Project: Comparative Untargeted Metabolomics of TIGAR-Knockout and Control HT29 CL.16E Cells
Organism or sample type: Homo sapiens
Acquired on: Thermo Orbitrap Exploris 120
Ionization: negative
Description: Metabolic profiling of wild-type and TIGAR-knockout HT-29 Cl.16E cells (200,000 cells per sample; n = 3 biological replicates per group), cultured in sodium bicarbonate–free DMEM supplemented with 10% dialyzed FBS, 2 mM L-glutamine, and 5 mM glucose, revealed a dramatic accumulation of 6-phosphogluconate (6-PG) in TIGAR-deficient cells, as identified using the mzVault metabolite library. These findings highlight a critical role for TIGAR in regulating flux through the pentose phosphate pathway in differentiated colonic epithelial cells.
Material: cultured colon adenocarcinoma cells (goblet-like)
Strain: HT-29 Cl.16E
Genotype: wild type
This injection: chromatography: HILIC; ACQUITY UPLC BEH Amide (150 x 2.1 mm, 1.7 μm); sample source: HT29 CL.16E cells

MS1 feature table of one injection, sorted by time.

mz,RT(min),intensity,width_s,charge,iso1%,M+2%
877.707,7.80,3.7e6,10,-,-,-
106.986,7.80,2.4e6,5,-,-,-
823.741,7.80,1.6e6,11,-,-,-
318.915,7.80,1.5e6,9,-,-,-
166.957,7.80,1.3e6,18,-,-,-
81.991,7.80,1.0e6,8,-,-,-
717.777,7.80,9.7e5,11,-,-,-
614.799,7.80,8.3e5,13,-,-,-
677.784,7.80,7.9e5,11,-,-,-
530.843,7.80,7.7e5,2,-,-,-
212.951,7.80,6.7e5,5,-,-,-
803.403,7.80,6.2e5,2,-,-,-
404.872,7.80,5.8e5,6,-,-,-
201.071,7.80,5.6e5,8,-,-,-
466.859,7.80,5.4e5,5,-,-,-
853.707,7.80,5.2e5,10,-,-,-
302.920,7.80,5.0e5,16,-,-,-
754.082,7.80,2.5e6,9,-,-,-
321.915,7.80,5.8e5,13,-,-,-
368.383,7.80,3.0e6,8,-,-,-
873.377,7.80,1.8e6,8,-,-,-
507.835,7.80,1.5e6,11,-,-,-
683.774,7.80,1.0e6,4,-,-,-
900.692,7.80,9.7e5,7,-,-,-
91.637,7.80,9.4e5,10,-,-,-
724.086,7.80,9.4e5,2,-,-,-
270.929,7.80,7.3e5,16,-,-,-
396.893,7.80,7.1e5,11,-,-,-
759.758,7.80,7.1e5,9,-,-,-
1037.155,7.80,6.7e5,8,-,-,-
222.927,7.80,6.3e5,9,-,-,-
586.817,7.80,5.9e5,9,-,-,-
255.943,7.80,5.5e5,11,-,-,-
323.883,7.80,5.4e5,7,-,-,-
334.910,7.80,5.2e5,10,-,-,-
190.944,7.80,4.8e5,8,-,-,-
897.703,7.81,4.0e6,9,-,-,-
950.685,7.81,2.8e6,10,-,-,-
683.439,7.81,2.5e6,7,-,-,-
895.368,7.81,1.7e6,4,-,-,-
979.341,7.81,1.3e6,5,-,-,-
843.380,7.81,1.1e6,4,-,-,-
645.290,7.81,1.1e6,3,-,-,-
931.191,7.81,1.0e6,9,-,-,-
984.173,7.81,1.0e6,7,-,-,-
96.977,7.81,9.7e5,2,-,-,-
706.780,7.81,6.2e5,6,-,-,-
555.808,7.81,5.9e5,13,-,-,-
227.948,7.81,5.6e6,17,-,-,-
505.848,7.81,3.7e6,14,1,10,-
698.273,7.81,1.9e6,8,-,-,-
343.896,7.81,1.8e6,15,-,-,-
441.864,7.81,1.7e6,15,-,-,-
277.925,7.81,1.6e6,16,-,-,-
387.878,7.81,1.1e6,9,-,-,-
246.942,7.81,1.1e6,17,-,-,-
783.748,7.81,9.4e5,5,-,-,-
929.705,7.81,6.8e5,9,-,-,-
427.878,7.81,5.8e5,9,-,-,-
1004.169,7.81,5.4e5,9,-,-,-
211.953,7.81,5.0e5,15,-,-,-
295.405,7.81,4.9e5,10,-,-,-
187.955,7.82,4.0e6,18,-,-,-
401.870,7.82,3.8e6,15,1,40,-
335.900,7.82,2.6e6,15,-,-,-
424.879,7.82,1.6e6,5,-,-,-
270.942,7.82,1.3e6,13,-,-,-
489.853,7.82,8.4e5,7,-,-,-
694.760,7.82,8.1e5,15,-,-,-
464.872,7.82,7.9e5,3,-,-,-
878.209,7.82,7.7e5,10,-,-,-
540.820,7.82,7.6e5,15,-,-,-
909.034,7.82,7.4e5,8,-,-,-
873.711,7.82,6.8e5,10,-,-,-
910.201,7.82,6.7e5,9,-,-,-
790.073,7.82,6.7e5,5,-,-,-
877.215,7.82,5.1e5,6,-,-,-
970.681,7.82,3.2e6,12,-,-,-
792.240,7.82,1.7e6,6,1,14,-
772.746,7.82,1.3e6,7,-,-,-
759.407,7.82,9.8e5,2,-,-,-
803.069,7.82,9.6e5,5,-,-,-
574.820,7.82,9.6e5,12,-,-,-
482.871,7.82,8.4e5,11,-,-,-
906.689,7.82,7.3e5,1,-,-,-
96.977,7.82,7.2e5,4,-,-,-
944.355,7.82,6.6e5,4,-,-,-
805.737,7.82,6.5e5,7,-,-,-
705.770,7.82,5.9e5,6,-,-,-
966.345,7.82,4.9e5,10,-,-,-
269.958,7.82,4.8e5,11,-,-,-
362.890,7.83,3.4e6,14,-,-,-
611.812,7.83,1.5e6,12,-,-,-
358.907,7.83,1.4e6,11,-,-,-
252.943,7.83,1.2e6,7,-,-,-
376.906,7.83,1.1e6,14,-,-,-
416.899,7.83,9.4e5,13,-,-,-
237.932,7.83,8.8e5,16,-,-,-
845.723,7.83,7.4e5,8,-,-,-
930.197,7.83,5.7e5,6,-,-,-
1036.653,7.83,4.6e6,10,1,17,-
571.820,7.83,2.2e6,12,-,-,-
692.782,7.83,1.5e6,14,-,-,-
145.984,7.83,1.0e6,20,-,-,-
896.037,7.83,7.3e5,5,-,-,-
641.281,7.83,7.0e5,4,-,-,-
931.024,7.83,5.8e5,4,-,-,-
789.404,7.84,2.9e6,8,-,-,-
802.735,7.84,2.6e6,8,-,-,-
838.056,7.84,2.5e6,6,-,-,-
1003.667,7.84,2.0e6,8,1,18,-
633.294,7.84,1.9e6,12,2,60,-
229.935,7.84,1.8e6,19,-,-,-
772.244,7.84,1.7e6,10,1,24,-
944.020,7.84,1.6e6,4,-,-,-
754.751,7.84,6.7e5,3,-,-,-
979.674,7.84,6.2e5,6,-,-,-
811.735,7.84,5.0e5,6,-,-,-
911.701,7.84,4.9e5,5,-,-,-
697.105,7.84,4.7e5,6,-,-,-
100.986,7.84,4.0e6,2,-,-,-
310.935,7.84,1.1e6,15,-,-,-
442.864,7.84,9.8e5,14,-,-,-
951.186,7.84,7.1e5,3,2,93,-
684.108,7.84,5.5e5,10,-,-,-
782.075,7.84,5.5e5,2,-,-,-
564.791,7.84,5.1e5,9,-,-,-
174.966,7.84,4.9e5,15,-,-,-
588.835,7.84,4.7e5,7,-,-,-
844.721,7.85,5.0e6,11,-,-,-
579.811,7.85,5.0e6,11,1,27,-
296.919,7.85,3.2e6,14,-,-,-
202.953,7.85,2.5e6,16,-,-,-
348.387,7.85,2.4e6,13,2,56,-
190.955,7.85,2.3e6,15,-,-,-
526.828,7.85,2.1e6,8,-,-,-
468.855,7.85,2.1e6,15,-,-,-
613.298,7.85,2.1e6,9,-,-,-
719.262,7.85,2.0e6,9,2,110,-
1014.670,7.85,1.7e6,10,1,26,-
825.227,7.85,1.4e6,9,-,-,-
646.789,7.85,1.3e6,9,-,-,-
654.789,7.85,8.9e5,5,-,-,-
752.754,7.85,8.8e5,8,-,-,-
707.770,7.85,7.7e5,6,-,-,-
732.426,7.85,7.5e5,7,3,75,-
189.943,7.85,7.4e5,13,-,-,-
895.702,7.85,7.4e5,5,-,-,-
898.705,7.85,7.1e5,6,-,-,-
313.918,7.85,6.7e5,10,-,-,-
749.760,7.85,6.6e5,2,-,-,-
608.790,7.85,6.6e5,9,-,-,-
874.045,7.85,6.3e5,4,-,-,-
972.680,7.85,6.3e5,4,-,-,-
719.095,7.85,6.2e5,8,-,-,-
76.198,7.85,6.1e5,10,-,-,-
866.716,7.85,5.8e5,8,-,-,-
354.892,7.85,5.7e5,9,-,-,-
103.411,7.85,5.0e5,10,-,-,-
758.753,7.85,5.8e6,14,-,-,-
983.671,7.85,3.1e6,8,1,31,-
908.706,7.85,2.5e6,11,-,-,-
767.413,7.85,2.4e6,8,-,-,-
860.046,7.85,2.4e6,8,-,-,-
732.091,7.85,2.3e6,8,-,-,-
666.280,7.85,2.3e6,10,-,-,-
718.269,7.85,2.2e6,7,-,-,-
686.276,7.85,2.0e6,9,2,83,-
852.708,7.85,1.7e6,8,-,-,-
696.770,7.85,1.7e6,6,-,-,-
771.251,7.85,1.5e6,10,-,-,-
885.694,7.85,1.4e6,16,-,-,-
804.237,7.85,1.4e6,8,-,-,-
824.233,7.85,1.2e6,9,-,-,-
204.971,7.85,1.2e6,18,-,-,-
789.738,7.85,1.1e6,8,-,-,-
878.706,7.85,1.1e6,9,-,-,-
767.749,7.85,1.0e6,2,-,-,-
79.863,7.85,9.6e5,11,-,-,-
230.947,7.85,9.3e5,9,-,-,-
754.417,7.85,9.0e5,4,-,-,-
826.728,7.85,9.0e5,11,-,-,-
449.860,7.85,8.7e5,15,-,-,-
508.836,7.85,8.3e5,13,-,-,-
434.855,7.85,8.2e5,5,-,-,-
838.390,7.85,7.7e5,7,-,-,-
653.793,7.85,7.6e5,10,-,-,-
914.023,7.85,7.5e5,7,-,-,-
429.879,7.85,7.4e5,4,-,-,-
474.848,7.85,7.1e5,11,-,-,-
760.753,7.85,7.0e5,4,-,-,-
858.716,7.85,6.9e5,8,-,-,-
262.919,7.85,6.8e5,3,-,-,-
860.380,7.85,6.6e5,4,3,94,-
714.754,7.85,6.4e5,13,-,-,-
70.311,7.85,6.0e5,9,-,-,-
292.892,7.85,5.9e5,5,-,-,-
164.964,7.85,5.8e5,18,-,-,-
522.863,7.85,5.3e5,14,-,-,-
331.894,7.85,5.1e5,7,-,-,-
